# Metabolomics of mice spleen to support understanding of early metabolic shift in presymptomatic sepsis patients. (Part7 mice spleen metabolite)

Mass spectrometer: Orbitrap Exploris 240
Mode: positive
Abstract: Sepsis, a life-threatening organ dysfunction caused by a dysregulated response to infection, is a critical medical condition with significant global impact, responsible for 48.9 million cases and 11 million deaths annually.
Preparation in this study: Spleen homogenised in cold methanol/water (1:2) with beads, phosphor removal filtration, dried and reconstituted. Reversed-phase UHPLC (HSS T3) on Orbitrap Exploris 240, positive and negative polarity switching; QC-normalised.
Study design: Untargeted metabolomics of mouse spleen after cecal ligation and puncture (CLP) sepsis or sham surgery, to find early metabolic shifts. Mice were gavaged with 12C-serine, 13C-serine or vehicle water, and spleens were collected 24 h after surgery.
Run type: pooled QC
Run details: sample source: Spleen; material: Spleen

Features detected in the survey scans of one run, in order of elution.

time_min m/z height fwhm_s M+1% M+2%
9.26 637.468 3.3e5 12 64 -
9.26 306.264 3.0e5 4 - -
9.26 372.347 2.9e5 3 - -
9.26 834.568 2.9e5 10 - -
9.26 747.721 2.9e5 8 - -
9.28 183.174 2.2e6 3 11 -
9.28 746.510 6.6e5 10 - -
9.28 787.814 5.2e5 5 108 -
9.28 746.457 5.2e5 4 - -
9.28 788.038 5.1e5 11 - -
9.28 709.235 4.9e5 7 - -
9.28 109.101 4.7e5 5 - -
9.28 95.085 4.0e5 5 - -
9.28 385.292 4.0e5 3 - -
9.28 709.435 3.9e5 3 56 -
9.28 201.185 3.7e5 3 - -
9.28 709.135 3.1e5 5 - -
9.28 886.355 2.8e5 7 - -
9.29 487.231 1.1e6 4 22 -
9.29 465.249 9.2e5 4 22 -
9.29 363.311 7.6e5 4 - -
9.29 746.669 4.5e5 11 - -
9.29 503.205 4.0e5 3 - -
9.29 746.774 3.8e5 8 - -
9.29 886.414 3.7e5 5 - -
9.29 310.238 2.9e5 3 - -
9.30 268.227 1.1e6 4 17 -
9.30 191.179 8.9e5 4 - -
9.30 834.215 5.0e5 10 - -
9.30 233.190 3.9e5 3 - -
9.30 709.386 3.2e5 8 - -
9.31 886.291 4.0e5 5 - -
9.32 373.306 6.7e5 3 - -
9.35 387.274 5.2e5 9 - -
9.35 429.319 5.2e5 4 - -
9.36 531.257 4.9e5 4 29 -
9.42 427.267 2.8e6 7 24 -
9.42 422.311 1.7e6 5 25 -
9.43 548.346 1.7e6 4 25 -
9.43 405.285 7.2e5 5 25 -
9.43 271.190 4.5e5 4 - -
9.45 341.305 8.5e5 10 25 -
9.45 376.342 8.5e5 11 25 -
9.45 397.271 4.2e5 12 - -
9.45 344.226 3.5e5 8 - -
9.45 719.445 3.0e5 6 71 -
9.46 359.316 2.6e6 11 - -
9.46 371.327 1.1e6 4 29 -
9.46 697.432 4.5e5 8 79 -
9.47 675.419 6.2e5 7 78 -
9.47 503.822 2.9e5 3 - -
9.48 653.406 8.8e5 7 81 -
9.49 512.416 2.7e6 4 26 6
9.49 592.373 1.3e6 4 31 -
9.49 631.393 1.2e6 5 79 -
9.51 609.380 1.4e6 7 81 -
9.53 587.366 1.8e6 8 68 -
9.53 258.243 9.3e5 6 16 -
9.54 565.353 2.2e6 8 70 -
9.55 247.227 2.7e6 4 14 -
9.55 403.233 2.4e6 4 25 -
9.55 556.442 1.4e6 4 31 -
9.55 636.399 1.1e6 4 31 -
9.55 425.215 1.0e6 4 24 -
9.55 107.070 9.3e5 5 - -
9.55 329.159 9.2e5 4 15 -
9.55 264.253 3.1e5 3 - -
9.55 269.209 2.8e5 4 - -
9.56 543.340 2.6e6 7 59 -
9.57 521.327 2.5e6 8 62 -
9.58 499.314 2.3e6 9 53 -
9.58 494.324 1.3e6 4 26 -
9.58 291.253 1.0e6 4 14 -
9.58 680.425 8.1e5 4 39 -
9.58 600.468 6.0e5 4 28 -
9.58 308.279 3.9e5 4 - -
9.58 440.358 3.0e5 4 - -
9.59 284.331 6.5e5 6 - -
9.60 477.301 1.6e6 9 60 -
9.60 330.337 5.9e5 3 22 -
9.60 936.569 5.3e5 9 64 -
9.62 325.199 1.8e6 4 18 -
9.62 285.206 1.5e6 3 14 -
9.62 455.288 1.2e6 9 52 -
9.62 892.542 8.0e5 9 55 17
9.63 724.451 5.1e5 4 38 -
9.63 433.274 4.6e5 9 50 -
9.64 848.516 1.1e6 9 49 14
9.65 804.489 1.3e6 9 50 21
9.66 422.311 1.1e6 5 24 -
9.66 405.285 8.6e5 5 24 -
9.66 375.290 4.3e5 4 49 -
9.67 427.267 2.6e6 5 24 -
9.67 760.463 1.3e6 9 50 15
9.68 309.204 2.0e6 7 18 -
9.68 203.128 1.7e6 4 10 -
9.68 217.143 1.6e6 4 10 -
9.68 716.437 1.2e6 9 48 12
9.68 185.117 1.0e6 5 13 -
9.68 231.159 7.4e5 5 16 -
9.69 397.303 3.5e5 4 51 -
9.70 672.411 9.5e5 9 40 11
9.73 628.385 8.0e5 9 42 -
9.74 318.264 5.9e5 7 - -
9.74 584.358 5.5e5 9 39 -
9.74 372.347 4.7e5 3 - -
9.74 540.332 4.1e5 9 34 -
9.74 496.306 2.9e5 10 - -
9.76 444.362 3.8e5 3 - -
9.82 227.201 3.2e5 5 - -
9.90 343.332 6.6e5 4 22 -
9.95 285.242 3.2e5 9 - -
9.97 568.340 1.1e6 5 34 -
9.99 463.131 9.5e5 4 41 25
9.99 371.101 3.4e5 4 - -
9.99 480.157 3.0e5 4 40 -
10.03 402.358 1.8e6 5 26 -
10.03 566.322 3.3e5 5 30 -
10.06 272.258 1.3e6 4 17 -
10.06 353.230 3.4e5 8 - -
10.06 294.240 3.3e5 4 - -
10.16 228.232 1.0e6 5 16 -
10.20 299.258 7.4e5 11 25 -
10.20 313.274 4.7e5 11 21 -
10.25 261.242 6.3e5 5 - -
10.29 363.172 7.4e5 4 25 -
10.29 385.154 4.4e5 4 22 -
10.30 283.263 3.7e5 148 22 -
10.34 544.340 6.4e5 5 30 -
10.41 520.339 4.8e5 5 - -
10.46 471.236 4.8e5 5 23 -
10.46 364.342 4.7e5 5 27 -
10.46 444.299 3.5e5 5 17 -
10.46 449.254 2.8e5 4 - -
10.47 371.101 5.0e5 5 30 18
10.51 228.232 4.1e5 5 - -
10.56 644.494 3.7e5 11 - -
10.59 408.368 6.3e5 5 26 -
10.60 488.325 8.0e5 5 21 -
10.60 556.442 5.6e5 6 - -
10.60 379.238 5.3e5 4 25 -
10.60 515.263 2.9e5 5 - -
10.61 250.086 3.0e5 5 - -
10.63 512.416 6.0e5 6 29 -
10.65 172.133 9.2e5 6 - -
10.65 325.235 8.0e5 5 19 -
10.65 194.115 6.7e5 6 - -
10.65 303.253 4.0e5 5 - -
10.65 285.242 3.5e5 6 - -
10.72 532.351 7.5e5 5 23 -
10.72 452.395 7.2e5 5 31 -
10.72 688.521 2.9e5 6 37 -
10.72 705.437 2.8e5 6 83 -
10.76 683.424 3.8e5 5 83 -
10.78 600.468 4.9e5 5 - -
10.79 661.411 4.5e5 5 86 -
10.81 639.398 5.7e5 7 83 -
10.83 368.425 3.8e5 57 - -
10.83 576.378 3.2e5 5 - -
10.84 496.421 7.3e5 5 27 -
10.84 617.385 7.0e5 6 82 -
10.86 468.390 5.3e5 6 - -
10.87 424.363 3.2e5 7 - -
10.89 595.372 7.7e5 6 78 -
10.89 336.326 3.3e5 13 27 -
10.91 573.358 1.0e6 5 67 -
10.94 551.345 9.3e5 6 72 -
10.94 540.447 4.1e5 6 29 -
10.97 399.359 4.5e5 5 29 -
10.99 529.332 8.7e5 6 62 -
11.01 732.548 3.3e5 5 41 -
11.03 253.214 7.6e5 5 11 -
11.03 507.319 6.5e5 5 63 -
11.03 688.521 4.8e5 5 31 -
11.03 255.232 4.3e5 6 - -
11.05 485.306 4.2e5 6 21 -
11.06 644.494 5.8e5 5 39 -
11.09 600.468 7.4e5 5 30 -
11.10 908.552 2.9e5 6 59 -
11.11 413.266 9.0e5 13 - -
11.12 556.442 8.7e5 5 34 -
11.12 864.525 3.9e5 7 51 16
11.13 71.086 2.8e5 17 - -
11.14 512.416 1.1e6 5 31 -
11.17 468.389 1.2e6 5 31 -
11.20 275.258 2.1e6 5 19 -
11.20 654.332 1.6e6 6 36 10
11.20 820.499 4.5e5 6 54 26
11.20 292.285 3.7e5 5 - -
11.20 659.288 3.4e5 5 - -
11.21 424.363 1.3e6 5 27 7
11.21 363.311 6.5e5 5 18 -
11.22 380.337 9.2e5 5 25 -
11.22 776.474 4.3e5 7 48 -
11.23 319.284 1.0e6 5 15 -
11.23 336.311 6.3e5 5 23 -
11.26 732.447 3.9e5 7 48 -
11.26 661.312 2.9e5 100 - -
11.28 269.248 3.7e5 7 23 -
11.31 688.421 3.5e5 6 46 -
11.32 683.294 6.7e5 100 - -
11.36 699.267 3.1e5 97 - -
11.38 677.335 1.6e6 112 - -
11.38 660.308 9.4e5 101 - -
11.42 682.290 2.2e6 109 - -
11.45 702.536 4.2e5 9 37 -
11.47 658.510 5.7e5 9 35 -
11.49 490.426 4.3e5 124 - -
11.50 698.264 9.5e5 109 - -
11.52 614.484 7.3e5 8 38 -
11.52 553.408 5.3e5 22 34 -
11.55 678.338 4.7e5 106 - -
11.56 570.458 8.9e5 8 36 8
11.58 526.431 9.2e5 8 31 -
11.61 482.405 8.2e5 9 27 -
11.66 438.379 5.9e5 9 - -
11.66 255.232 4.5e5 6 - -
11.69 315.253 4.8e5 7 21 -
11.74 371.316 1.2e6 12 23 -
11.76 371.101 3.0e5 6 30 -
11.77 554.176 5.1e5 6 57 40
11.79 658.510 5.6e5 7 - -
11.83 614.484 6.5e5 8 36 -
11.84 430.389 7.2e5 6 27 -
11.88 570.458 8.1e5 8 33 -
11.92 440.410 1.0e6 5 28 -
11.92 526.431 7.8e5 7 - -
11.94 482.405 7.3e5 8 - -
11.97 438.379 5.4e5 9 - -
12.01 300.290 4.0e5 6 18 -
12.03 598.452 3.2e5 9 36 -
12.09 554.428 2.9e5 9 41 -
12.16 510.400 2.8e5 9 - -
12.19 278.245 8.6e5 6 20 -
12.32 526.431 3.0e5 6 30 -
12.37 482.405 2.8e5 9 29 -
12.41 479.371 3.3e5 35 - -
12.42 438.379 2.9e5 7 - -
12.43 289.274 3.1e5 11 - -
12.73 628.499 2.9e5 13 40 -
12.76 584.473 3.9e5 12 37 -
12.82 540.447 4.2e5 13 33 -
12.89 496.421 4.3e5 12 - -
12.93 282.279 1.1e6 6 20 -
12.93 452.395 3.5e5 14 25 -
13.01 369.240 7.5e5 7 22 -
13.03 313.274 2.0e6 7 22 -
13.03 348.311 9.2e5 6 21 -
13.07 807.573 4.7e5 82 - -
13.21 806.570 8.4e5 89 - -
13.33 540.447 2.8e5 9 34 -
14.08 303.289 2.8e5 8 - -
14.18 654.259 5.6e5 45 - -
14.25 649.303 3.3e5 43 - -
14.31 670.233 2.8e5 44 29 -
14.48 87.082 6.3e5 3 - -
14.66 312.326 2.8e6 15 21 -
